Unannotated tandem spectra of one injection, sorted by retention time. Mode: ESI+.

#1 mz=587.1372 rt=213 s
(587.141, 100%) / (569.127, 98%) / (551.117, 33%) / (570.131, 25%) / (497.104, 20%) / (479.097, 17%) / (527.119, 17%) / (467.097, 14%) / (449.085, 13%) / (533.111, 12%) / (552.117, 11%) / (498.115, 9%) / (146.058, 7%) / (437.082, 6%) / (431.074, 6%) / (509.110, 6%) / (450.091, 5%) / (407.068, 5%) / (419.084, 4%) / (461.085, 4%) / (558.009, 4%)

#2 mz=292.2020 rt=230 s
(147.044, 100%) / (204.100, 44%) / (148.047, 12%) / (119.050, 8%) / (205.104, 7%) / (72.082, 5%) / (129.136, 4%)

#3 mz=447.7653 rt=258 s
(445.205, 100%) / (333.079, 26%) / (446.206, 21%) / (133.084, 4%) / (334.079, 2%) / (335.087, 2%) / (313.164, 2%)

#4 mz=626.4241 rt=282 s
(623.032, 100%) / (624.034, 26%) / (626.423, 15%) / (541.005, 10%) / (478.990, 6%) / (622.034, 4%) / (540.010, 4%) / (216.133, 3%) / (559.024, 3%) / (415.977, 3%) / (608.414, 3%) / (298.209, 3%) / (477.990, 2%) / (199.181, 2%) / (185.124, 2%) / (542.010, 2%) / (609.416, 2%) / (513.344, 2%) / (227.177, 2%) / (399.261, 2%) / (115.087, 2%) / (394.976, 2%)

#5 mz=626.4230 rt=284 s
(623.031, 100%) / (624.036, 31%) / (541.009, 11%) / (478.996, 5%) / (559.016, 4%) / (622.032, 3%) / (456.982, 3%) / (540.006, 3%) / (477.994, 2%) / (455.985, 2%) / (413.977, 2%) / (476.994, 2%) / (414.978, 2%) / (541.990, 1%) / (412.992, 1%) / (558.002, 1%) / (351.978, 1%)

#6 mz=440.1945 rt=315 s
(177.054, 100%) / (145.029, 54%) / (308.066, 25%) / (351.087, 16%) / (325.105, 11%) / (149.060, 11%) / (117.033, 10%) / (309.075, 9%) / (178.059, 8%) / (146.031, 8%) / (422.156, 7%) / (319.062, 4%) / (201.053, 4%) / (352.089, 3%) / (423.161, 3%) / (150.056, 3%)

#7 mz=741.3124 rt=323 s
(741.313, 100%) / (169.050, 44%) / (523.128, 31%) / (109.027, 28%) / (497.081, 21%) / (423.081, 16%) / (488.742, 16%) / (488.234, 16%) / (441.093, 12%) / (347.098, 12%) / (127.040, 10%) / (461.119, 10%) / (599.493, 9%) / (479.229, 8%) / (331.101, 8%) / (557.103, 8%) / (524.128, 7%) / (85.029, 7%) / (489.239, 6%) / (459.081, 6%) / (539.090, 6%) / (145.053, 6%)

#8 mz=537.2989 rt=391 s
(481.233, 100%) / (104.107, 27%) / (146.981, 17%) / (482.232, 12%) / (184.073, 11%) / (335.253, 11%) / (500.312, 4%) / (537.300, 4%)

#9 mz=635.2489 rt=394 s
(473.198, 100%) / (474.202, 17%) / (455.185, 11%) / (635.249, 11%) / (337.275, 5%) / (455.694, 5%) / (456.190, 3%) / (475.210, 3%)

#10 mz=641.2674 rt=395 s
(461.204, 100%) / (286.991, 67%) / (337.273, 55%) / (641.269, 46%) / (462.208, 30%) / (338.280, 9%) / (463.225, 6%) / (220.038, 5%) / (305.000, 5%) / (339.278, 4%) / (477.209, 4%)

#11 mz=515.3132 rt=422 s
(459.248, 100%) / (104.107, 36%) / (146.981, 19%) / (313.273, 19%) / (460.252, 16%) / (184.073, 10%) / (314.275, 3%) / (478.329, 3%) / (86.096, 3%) / (415.219, 3%) / (485.775, 1%) / (437.198, 1%) / (479.337, 1%) / (105.110, 1%) / (353.205, 1%) / (240.097, 1%) / (459.113, 1%)

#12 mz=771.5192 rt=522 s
(337.274, 100%) / (184.073, 36%) / (338.278, 22%) / (597.491, 9%) / (339.281, 4%) / (613.481, 4%) / (263.237, 3%) / (599.505, 3%) / (109.101, 3%) / (531.406, 3%) / (277.216, 2%) / (121.101, 2%) / (598.486, 2%) / (768.562, 2%) / (133.098, 2%) / (306.280, 2%) / (161.133, 2%) / (264.238, 2%) / (491.374, 2%) / (81.072, 2%) / (531.359, 2%) / (123.118, 1%)

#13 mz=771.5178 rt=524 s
(337.274, 100%) / (184.074, 35%) / (338.276, 20%) / (597.488, 7%) / (306.280, 4%) / (185.077, 4%) / (598.490, 3%) / (339.278, 3%) / (599.492, 3%) / (613.491, 3%) / (735.497, 3%) / (135.115, 2%) / (195.001, 2%) / (627.538, 2%) / (263.236, 2%) / (123.115, 2%) / (628.537, 2%) / (768.552, 2%) / (163.148, 2%) / (614.480, 2%) / (615.501, 1%) / (337.197, 1%)

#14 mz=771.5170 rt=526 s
(337.274, 100%) / (184.072, 43%) / (338.276, 24%) / (597.489, 6%) / (263.239, 4%) / (599.501, 3%) / (613.488, 3%) / (598.491, 3%) / (339.283, 3%) / (306.279, 3%) / (627.540, 3%) / (109.101, 3%) / (124.999, 2%) / (95.086, 2%) / (277.213, 2%) / (123.118, 2%) / (491.375, 2%) / (631.487, 2%) / (137.131, 2%) / (473.162, 2%) / (185.075, 2%) / (135.117, 2%)

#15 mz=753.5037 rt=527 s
(184.073, 100%) / (306.279, 11%) / (337.273, 10%) / (595.473, 3%) / (338.277, 2%) / (124.999, 2%) / (185.077, 2%) / (596.476, 1%)

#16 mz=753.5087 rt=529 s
(184.073, 100%) / (306.280, 12%) / (337.273, 11%) / (595.474, 7%) / (596.477, 3%) / (338.278, 2%) / (124.998, 2%) / (307.278, 2%) / (86.097, 1%) / (597.480, 1%)

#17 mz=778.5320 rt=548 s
(184.073, 100%) / (146.982, 11%) / (778.538, 11%) / (719.463, 7%) / (595.468, 7%) / (615.500, 5%) / (721.476, 4%) / (597.485, 4%) / (596.476, 4%) / (720.464, 4%) / (185.076, 4%) / (573.488, 3%) / (616.507, 2%) / (575.503, 2%) / (598.487, 2%) / (722.477, 2%) / (619.471, 2%) / (760.498, 2%) / (164.992, 1%) / (124.999, 1%) / (86.095, 1%) / (717.437, 1%)

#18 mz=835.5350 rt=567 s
(184.073, 100%) / (575.504, 81%) / (576.507, 41%) / (577.514, 10%) / (573.490, 9%) / (239.236, 6%) / (185.076, 5%) / (313.275, 5%) / (835.544, 4%) / (574.490, 4%) / (263.236, 3%) / (123.116, 3%) / (575.414, 3%) / (95.086, 2%) / (137.133, 2%) / (578.522, 2%) / (109.100, 2%) / (124.998, 2%) / (337.279, 2%) / (243.216, 1%) / (245.226, 1%) / (186.074, 1%)

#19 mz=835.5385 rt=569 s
(575.505, 100%) / (184.073, 62%) / (576.509, 45%) / (573.488, 18%) / (577.513, 9%) / (574.492, 9%) / (239.237, 6%) / (263.236, 5%) / (313.275, 5%) / (185.077, 4%) / (317.247, 3%) / (261.223, 3%) / (578.518, 3%) / (109.100, 2%) / (137.130, 2%) / (95.084, 2%) / (337.275, 2%) / (123.116, 2%) / (125.000, 2%) / (240.240, 1%) / (245.225, 1%) / (314.285, 1%)

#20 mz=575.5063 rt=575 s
(575.505, 100%) / (573.487, 15%) / (109.103, 13%) / (95.084, 10%) / (81.070, 9%) / (161.138, 8%) / (175.150, 7%) / (123.117, 7%) / (97.100, 7%) / (239.236, 7%) / (121.099, 6%) / (573.421, 6%)

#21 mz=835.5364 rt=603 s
(184.073, 100%) / (575.504, 57%) / (576.506, 25%) / (577.515, 8%) / (185.076, 5%) / (263.237, 3%) / (239.237, 3%) / (313.275, 2%) / (578.514, 2%) / (337.276, 1%)

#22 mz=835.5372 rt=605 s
(184.073, 100%) / (575.503, 50%) / (576.508, 21%) / (577.513, 7%) / (185.077, 6%) / (263.236, 3%) / (313.274, 2%) / (239.238, 2%) / (125.001, 2%) / (123.116, 1%) / (337.280, 1%) / (578.519, 1%) / (95.083, 1%) / (109.101, 1%)

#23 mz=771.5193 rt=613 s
(184.073, 100%) / (599.504, 22%) / (600.509, 11%) / (185.076, 5%) / (601.515, 5%) / (769.596, 3%) / (337.273, 3%) / (263.237, 3%) / (768.596, 3%) / (195.004, 2%) / (629.550, 2%) / (338.277, 1%) / (125.001, 1%) / (627.534, 1%) / (123.115, 1%) / (149.131, 1%) / (769.503, 1%) / (109.099, 1%) / (602.519, 1%) / (597.488, 1%)

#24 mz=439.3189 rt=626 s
(173.020, 100%) / (174.024, 10%) / (439.319, 10%) / (191.032, 4%) / (437.226, 4%)

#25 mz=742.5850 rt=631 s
(306.279, 100%) / (262.253, 91%) / (184.073, 65%) / (308.295, 55%) / (337.274, 55%) / (339.288, 31%) / (313.275, 30%) / (544.510, 23%) / (601.517, 22%) / (434.238, 20%) / (433.236, 19%) / (307.284, 19%) / (599.506, 18%) / (562.522, 15%) / (573.488, 14%) / (340.292, 14%) / (545.511, 14%) / (309.299, 13%) / (263.253, 12%) / (740.567, 11%) / (532.511, 10%) / (280.262, 10%)

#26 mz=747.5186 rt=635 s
(313.273, 100%) / (337.274, 95%) / (184.072, 55%) / (573.488, 27%) / (338.279, 24%) / (314.277, 23%) / (575.501, 13%) / (574.489, 11%) / (339.284, 7%) / (306.281, 7%) / (558.018, 7%) / (664.043, 7%) / (263.235, 7%) / (309.298, 6%) / (576.503, 5%) / (307.268, 5%) / (341.300, 5%) / (340.293, 4%) / (261.223, 4%) / (308.291, 4%) / (711.500, 3%)

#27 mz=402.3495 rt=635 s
(137.059, 100%) / (177.091, 72%) / (402.350, 54%) / (138.066, 43%) / (136.052, 36%) / (150.067, 17%) / (178.094, 11%) / (163.075, 9%) / (191.107, 5%) / (149.060, 5%) / (151.074, 4%) / (121.064, 3%) / (149.094, 3%) / (108.057, 3%) / (192.112, 3%) / (109.065, 3%) / (139.070, 2%) / (124.052, 2%) / (123.044, 2%) / (359.297, 2%) / (164.079, 2%) / (107.049, 1%)

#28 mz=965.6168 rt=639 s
(965.618, 100%) / (307.260, 10%) / (339.292, 5%) / (337.273, 4%) / (340.291, 4%) / (338.279, 3%) / (602.521, 3%) / (685.382, 3%) / (601.519, 2%) / (341.294, 2%) / (683.364, 2%) / (308.271, 2%) / (263.234, 2%) / (684.365, 2%) / (245.227, 1%) / (177.110, 1%) / (309.270, 1%) / (149.130, 1%) / (109.099, 1%) / (686.379, 1%)

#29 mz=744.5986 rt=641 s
(337.274, 100%) / (306.279, 85%) / (308.293, 80%) / (313.276, 61%) / (184.074, 36%) / (564.533, 34%) / (339.288, 32%) / (309.297, 22%) / (338.277, 22%) / (307.283, 20%) / (601.519, 18%) / (582.549, 16%) / (282.278, 12%) / (573.487, 10%) / (565.542, 10%) / (602.523, 9%) / (314.278, 9%) / (574.493, 7%) / (583.549, 7%) / (263.235, 6%) / (575.504, 6%) / (600.500, 6%)

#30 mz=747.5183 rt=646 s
(313.275, 100%) / (337.274, 99%) / (184.071, 40%) / (338.276, 40%) / (314.277, 24%) / (573.494, 17%) / (564.536, 10%) / (307.281, 10%) / (308.294, 10%) / (339.284, 7%) / (575.506, 7%) / (576.512, 6%) / (306.281, 6%) / (309.293, 6%) / (239.237, 5%) / (574.498, 5%) / (603.535, 5%) / (315.277, 5%) / (712.514, 5%) / (109.101, 4%) / (582.535, 4%) / (664.047, 4%)

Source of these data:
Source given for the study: food metagenome
Instrument: maXis
Preparation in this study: Ethanol extraction of food samples; C18 reversed-phase UHPLC on a Bruker maXis Impact, positive-mode LC-MS/MS.
Sample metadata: extract: ethanol; material: fruit blend flavor parrots & conures ML 66; method: C18 RP-UHPLC, positive mode, maXis Impact; food group: Grain_mixtures_zoo_foods_corn_base
Title: GFOP - Food - Plate15 grain
Tags: Global FoodOmics, GFOP, food, grain, metabolome, microbiome
Repository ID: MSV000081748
